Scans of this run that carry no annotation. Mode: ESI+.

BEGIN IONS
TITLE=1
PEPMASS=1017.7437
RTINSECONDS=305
417.2924 5
433.2870 19
434.2908 5
498.3758 7
499.3788 2
520.3582 100
521.3617 31
522.3572 13
523.3580 3
1017.7412 3
END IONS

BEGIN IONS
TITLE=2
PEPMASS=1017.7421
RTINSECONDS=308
417.2915 6
433.2865 18
434.2905 4
461.2809 1
498.3748 2
520.3574 100
521.3605 29
522.3580 7
523.3593 1
1017.7391 2
END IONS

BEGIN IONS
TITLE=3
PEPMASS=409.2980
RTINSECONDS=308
81.0391 3
83.0303 3
84.0138 17
86.0659 5
95.0558 4
101.0424 4
129.0396 19
130.0242 100
131.0285 5
147.0521 25
END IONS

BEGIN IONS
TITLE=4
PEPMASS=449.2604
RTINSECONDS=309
81.0387 9
95.0560 13
109.0732 10
112.9725 80
121.0741 6
169.0039 100
187.0163 9
263.2216 9
337.2630 87
338.2664 20
END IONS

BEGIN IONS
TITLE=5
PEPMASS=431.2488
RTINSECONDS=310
81.0388 5
95.0563 8
98.9555 9
109.0733 6
112.9720 62
121.0746 4
154.9872 11
169.0038 100
337.2625 20
364.2733 7
END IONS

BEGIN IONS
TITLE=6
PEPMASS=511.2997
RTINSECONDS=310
154.9863 3
339.2777 20
340.2820 5
405.2902 14
406.2919 6
421.2852 100
422.2888 39
423.2923 6
508.3557 15
509.3565 8
END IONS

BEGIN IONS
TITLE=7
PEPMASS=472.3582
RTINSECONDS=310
144.0776 4
162.0892 3
208.0995 3
236.1323 100
237.1361 10
337.2614 2
454.3464 3
456.3627 9
470.3411 2
472.3585 15
END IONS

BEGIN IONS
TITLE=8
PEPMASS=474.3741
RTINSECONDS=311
144.0776 3
162.0901 2
236.1324 100
237.1358 12
238.1386 1
456.3625 11
457.3662 3
472.3581 1
474.3739 42
END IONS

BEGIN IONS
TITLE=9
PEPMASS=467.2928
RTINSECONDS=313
109.0742 2
112.9720 3
162.0903 2
169.0036 6
208.0993 4
236.1316 18
337.1896 2
337.2635 7
465.2774 27
467.2932 100
END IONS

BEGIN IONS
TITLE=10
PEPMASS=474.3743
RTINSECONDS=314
144.0773 5
162.0901 2
236.1322 100
237.1363 12
313.2620 2
454.3470 4
456.3624 14
457.3656 5
472.3571 18
474.3735 65
END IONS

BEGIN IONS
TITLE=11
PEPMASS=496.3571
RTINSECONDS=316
144.0777 2
236.1325 47
237.1363 4
393.2892 15
394.2934 4
409.2852 100
410.2883 27
411.2909 4
480.3634 9
496.3566 20
END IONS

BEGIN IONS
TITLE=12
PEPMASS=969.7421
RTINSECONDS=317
409.2862 21
465.3313 6
474.3751 33
475.3766 10
496.3569 100
497.3604 28
498.3718 14
500.3907 29
501.3939 6
522.3744 7
END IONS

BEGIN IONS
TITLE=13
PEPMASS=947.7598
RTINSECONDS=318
236.1315 5
409.2827 5
474.3741 100
475.3791 35
476.3789 8
496.3585 15
497.3604 5
500.3897 8
522.3737 24
523.3743 5
END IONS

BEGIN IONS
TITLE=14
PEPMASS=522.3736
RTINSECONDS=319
417.2897 7
419.3061 18
420.3083 5
433.2861 47
434.2893 12
435.3018 100
436.3052 29
437.3073 4
520.3572 11
522.3713 20
END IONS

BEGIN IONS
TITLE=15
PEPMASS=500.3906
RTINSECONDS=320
144.0777 5
236.1326 100
237.1359 12
410.2887 2
480.3633 9
481.3680 3
482.3786 5
483.3831 2
498.3748 43
500.3901 21
END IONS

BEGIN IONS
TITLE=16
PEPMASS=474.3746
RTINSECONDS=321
105.0082 2
144.0775 6
236.1322 100
237.1352 11
320.2832 16
321.2868 5
456.3632 14
457.3660 3
472.3578 17
474.3739 69
END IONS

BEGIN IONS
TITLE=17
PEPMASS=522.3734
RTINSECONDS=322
174.1280 1
184.0524 1
419.3062 16
420.3094 5
433.2855 2
435.3015 100
436.3052 29
437.3074 4
463.2988 3
522.3727 22
END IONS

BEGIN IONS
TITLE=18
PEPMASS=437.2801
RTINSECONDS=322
95.0553 20
98.9547 34
121.0741 11
135.0915 18
154.9869 93
247.2254 11
265.2379 19
339.2784 100
340.2831 25
437.2805 46
END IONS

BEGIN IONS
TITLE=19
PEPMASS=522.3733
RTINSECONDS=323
174.1274 1
419.3057 16
420.3097 4
433.2849 3
435.3013 100
436.3054 29
437.3080 4
463.2969 3
522.3729 24
END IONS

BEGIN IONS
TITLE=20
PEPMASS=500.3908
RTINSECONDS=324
144.0776 5
236.1325 100
237.1357 12
238.1386 2
339.2788 2
480.3641 3
482.3794 13
483.3826 4
498.3749 16
500.3905 64
END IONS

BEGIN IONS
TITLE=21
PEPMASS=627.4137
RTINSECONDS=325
193.1505 9
211.1618 45
212.1661 7
291.1335 100
292.1364 14
365.1718 1
609.4029 6
610.4048 2
624.0324 1
627.4135 42
END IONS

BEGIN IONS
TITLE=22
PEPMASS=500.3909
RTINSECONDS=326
144.0778 5
236.1328 100
237.1359 12
238.1380 1
339.2789 2
480.3645 3
482.3799 15
483.3836 5
498.3753 18
500.3909 74
END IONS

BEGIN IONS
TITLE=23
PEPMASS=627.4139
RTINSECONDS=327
193.1503 10
211.1620 49
212.1655 7
273.1225 3
291.1338 100
292.1370 15
365.1750 2
609.4027 6
610.4062 2
627.4136 36
END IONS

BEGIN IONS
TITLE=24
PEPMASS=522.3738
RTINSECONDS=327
417.2903 4
419.3057 15
420.3079 5
433.2857 23
434.2892 6
435.3015 100
436.3057 28
437.3092 4
520.3568 6
522.3728 22
END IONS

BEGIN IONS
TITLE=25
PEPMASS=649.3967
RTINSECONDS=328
123.0895 16
193.1503 49
211.1628 100
245.2092 24
263.2225 43
315.1821 31
317.2000 25
338.2583 34
376.2072 14
649.3989 63
END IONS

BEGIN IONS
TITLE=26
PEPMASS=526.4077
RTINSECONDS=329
95.0553 1
144.0775 5
236.1326 97
237.1358 12
238.1389 1
464.4041 1
508.3962 18
509.4001 7
510.4026 1
526.4073 100
END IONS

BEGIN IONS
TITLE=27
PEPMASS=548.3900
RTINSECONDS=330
184.0540 1
445.3239 15
446.3243 5
461.3183 100
462.3226 30
463.3237 5
489.3122 4
490.3169 1
548.3901 24
END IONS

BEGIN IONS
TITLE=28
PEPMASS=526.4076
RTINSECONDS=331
144.0774 5
236.1327 100
237.1365 13
436.3062 9
437.3087 2
508.3954 20
509.3998 7
523.3771 2
524.3914 2
526.4074 92
END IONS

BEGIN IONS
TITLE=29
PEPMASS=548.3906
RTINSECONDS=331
104.0796 4
184.0525 17
283.1526 3
445.3246 14
446.3280 5
461.3195 100
462.3202 33
463.3249 5
489.3147 4
548.3912 25
END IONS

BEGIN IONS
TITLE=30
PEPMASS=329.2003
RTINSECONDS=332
109.0741 21
149.0721 34
175.0906 41
187.0915 29
189.1058 20
201.1064 12
213.1091 11
253.1799 17
271.1913 100
272.1945 12
END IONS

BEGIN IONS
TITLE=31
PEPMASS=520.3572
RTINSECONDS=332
184.0526 11
337.2606 5
417.2898 15
418.2916 5
433.2856 100
434.2899 33
435.3008 29
436.3060 5
517.3665 8
520.3589 19
END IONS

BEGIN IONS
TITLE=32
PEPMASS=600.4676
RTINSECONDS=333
89.0300 49
113.1039 13
133.0611 100
177.0919 28
213.2012 12
305.1951 19
321.2276 10
337.2632 11
415.2509 11
583.4446 11
END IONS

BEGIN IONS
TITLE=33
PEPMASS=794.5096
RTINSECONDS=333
145.0253 12
191.1586 15
205.1767 13
247.1545 14
357.2695 29
369.2723 12
435.3581 15
453.3674 100
454.3708 35
637.4068 14
END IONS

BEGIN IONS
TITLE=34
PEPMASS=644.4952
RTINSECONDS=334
86.0655 15
315.1824 16
321.2273 11
343.2090 46
510.3877 15
536.4069 24
537.4160 11
564.4058 14
582.4139 100
583.4127 34
END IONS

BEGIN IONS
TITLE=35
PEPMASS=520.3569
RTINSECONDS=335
184.0522 7
417.2917 14
433.2858 100
434.2886 30
435.2993 21
436.3052 5
461.2829 4
517.3679 21
518.3702 9
520.3588 25
END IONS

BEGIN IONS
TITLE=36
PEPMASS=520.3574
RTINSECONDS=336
184.0525 2
417.2900 15
418.2943 5
419.3038 3
433.2859 100
434.2892 30
435.3003 19
436.3037 4
461.2819 3
520.3582 26
END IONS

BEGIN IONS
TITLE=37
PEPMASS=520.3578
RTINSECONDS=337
417.2902 14
418.2934 5
419.3035 2
433.2856 100
434.2893 28
435.3002 19
436.3059 4
437.3170 3
461.2828 3
520.3563 20
END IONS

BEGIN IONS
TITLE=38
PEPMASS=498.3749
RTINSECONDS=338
144.0774 4
236.1323 100
237.1363 11
238.1369 1
337.2616 1
409.2870 2
480.3634 13
481.3650 4
482.3757 4
498.3742 70
END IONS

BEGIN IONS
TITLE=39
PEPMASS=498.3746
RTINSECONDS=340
144.0777 5
236.1324 100
237.1354 12
409.2830 2
436.3699 2
437.3344 2
480.3641 15
481.3659 4
482.3778 2
498.3744 80
END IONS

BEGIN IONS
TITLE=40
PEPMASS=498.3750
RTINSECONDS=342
144.0776 4
236.1326 100
237.1358 12
325.2765 3
409.2865 2
480.3636 15
481.3676 5
482.3756 2
484.3965 2
498.3749 73
END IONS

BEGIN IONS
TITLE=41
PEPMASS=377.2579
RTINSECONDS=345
86.0654 6
95.0535 7
105.0425 5
249.1482 5
307.2968 10
317.1681 7
319.1878 4
335.1801 5
337.1969 7
377.2571 100
END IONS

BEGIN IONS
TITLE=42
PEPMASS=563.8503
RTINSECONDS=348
86.0656 100
87.0705 11
88.0810 31
213.0687 20
256.2112 77
284.2075 21
312.1444 14
479.3096 21
496.2998 14
520.3500 11
END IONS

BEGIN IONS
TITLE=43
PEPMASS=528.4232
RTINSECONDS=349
133.0602 2
144.0776 6
236.1324 100
237.1358 12
295.2299 2
367.3109 2
451.3497 2
510.4119 18
511.4162 6
528.4228 98
END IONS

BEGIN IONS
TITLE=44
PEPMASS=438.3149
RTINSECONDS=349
73.9908 8
89.0300 10
98.9562 12
105.0414 8
112.0480 16
116.0434 41
133.0602 21
158.0588 100
159.0603 11
338.2663 9
END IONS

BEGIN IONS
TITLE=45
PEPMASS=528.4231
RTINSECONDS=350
144.0782 5
236.1325 94
237.1362 9
295.2317 9
451.3511 7
463.2466 6
469.2941 11
510.4126 15
511.4144 9
528.4230 100
END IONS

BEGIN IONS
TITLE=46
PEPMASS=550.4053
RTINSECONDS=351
86.0655 26
133.0800 7
299.1871 7
447.3439 12
448.3475 7
463.2430 11
463.3312 100
464.3362 22
469.2878 19
550.4096 18
END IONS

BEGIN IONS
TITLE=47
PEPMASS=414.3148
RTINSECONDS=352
86.0644 4
95.0569 7
109.0738 6
116.0430 31
154.0979 4
264.2570 9
308.2834 4
354.2902 100
355.2923 25
356.2929 5
END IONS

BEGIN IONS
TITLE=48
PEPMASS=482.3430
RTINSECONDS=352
90.0254 3
97.9945 3
116.0079 3
124.0490 6
142.0618 10
166.0625 2
184.0764 16
202.0883 100
203.0910 10
220.0992 12
END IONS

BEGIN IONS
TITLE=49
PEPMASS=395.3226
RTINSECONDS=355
86.0662 36
109.0730 23
157.0777 50
195.0945 25
223.1285 25
235.1301 35
249.1471 100
250.1552 69
251.1644 48
375.2961 58
END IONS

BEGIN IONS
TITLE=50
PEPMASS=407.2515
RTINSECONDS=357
86.0649 8
105.0123 4
137.1060 4
155.0625 4
173.0730 7
209.1173 4
343.2511 11
405.2931 5
405.3324 6
407.2501 100
END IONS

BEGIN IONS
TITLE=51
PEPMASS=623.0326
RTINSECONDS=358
393.9647 15
415.9639 13
455.9800 15
475.9895 17
477.9841 25
540.0029 81
541.0066 10
558.0145 23
620.4306 17
623.0307 100
END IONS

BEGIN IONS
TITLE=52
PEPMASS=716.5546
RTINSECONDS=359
89.0297 19
133.0609 46
177.0912 22
184.0533 13
353.2563 8
433.3018 10
435.2788 14
438.2878 100
439.2937 28
716.5518 14
END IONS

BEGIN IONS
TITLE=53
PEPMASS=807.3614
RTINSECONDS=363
135.0162 36
247.0782 97
248.0815 13
359.1368 100
360.1401 19
471.1939 51
472.1970 13
583.2498 22
695.3060 14
807.3602 50
END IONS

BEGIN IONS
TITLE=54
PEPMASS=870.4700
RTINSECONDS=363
86.0659 100
87.0691 7
88.0817 37
95.0200 4
113.0320 35
114.0354 2
200.1451 3
207.0823 4
225.0943 7
870.4716 5
END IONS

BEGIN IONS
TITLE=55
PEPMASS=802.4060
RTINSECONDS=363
95.0196 22
113.0323 100
114.0362 8
135.0168 17
207.0819 8
247.0786 49
359.1370 53
471.1937 30
583.2485 14
695.3039 7
END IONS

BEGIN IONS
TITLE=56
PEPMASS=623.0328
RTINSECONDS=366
331.9430 12
351.9504 12
393.9619 18
413.9701 12
455.9818 18
475.9898 21
477.9856 32
540.0027 98
558.0137 29
623.0313 100
END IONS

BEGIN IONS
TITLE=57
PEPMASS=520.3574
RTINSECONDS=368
86.0653 3
104.0786 4
184.0534 10
337.2627 6
417.2892 16
418.2926 4
433.2860 100
434.2882 26
435.3015 12
520.3580 19
END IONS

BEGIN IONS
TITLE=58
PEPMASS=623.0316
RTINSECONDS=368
393.9610 13
413.9677 14
415.9679 10
455.9833 15
475.9880 10
477.9851 29
540.0025 82
541.0097 9
558.0167 25
623.0327 100
END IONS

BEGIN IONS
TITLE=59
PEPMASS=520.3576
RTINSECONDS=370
86.0666 6
184.0512 15
337.2636 7
417.2922 16
418.2945 4
433.2853 100
434.2902 33
435.2968 13
461.2769 5
520.3543 23
END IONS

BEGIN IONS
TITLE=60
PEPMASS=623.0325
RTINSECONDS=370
393.9649 19
413.9669 14
415.9630 13
455.9813 19
475.9903 17
477.9841 39
540.0045 91
541.0081 9
558.0148 33
623.0313 100
END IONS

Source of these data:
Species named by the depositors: Several mushrooms species
Instrument: impact HD
Setting: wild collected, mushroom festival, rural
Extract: methanol
Material: mushroom fruiting body tissue
Dataset: Mount Pisgah Mushrooms 2019 Samples
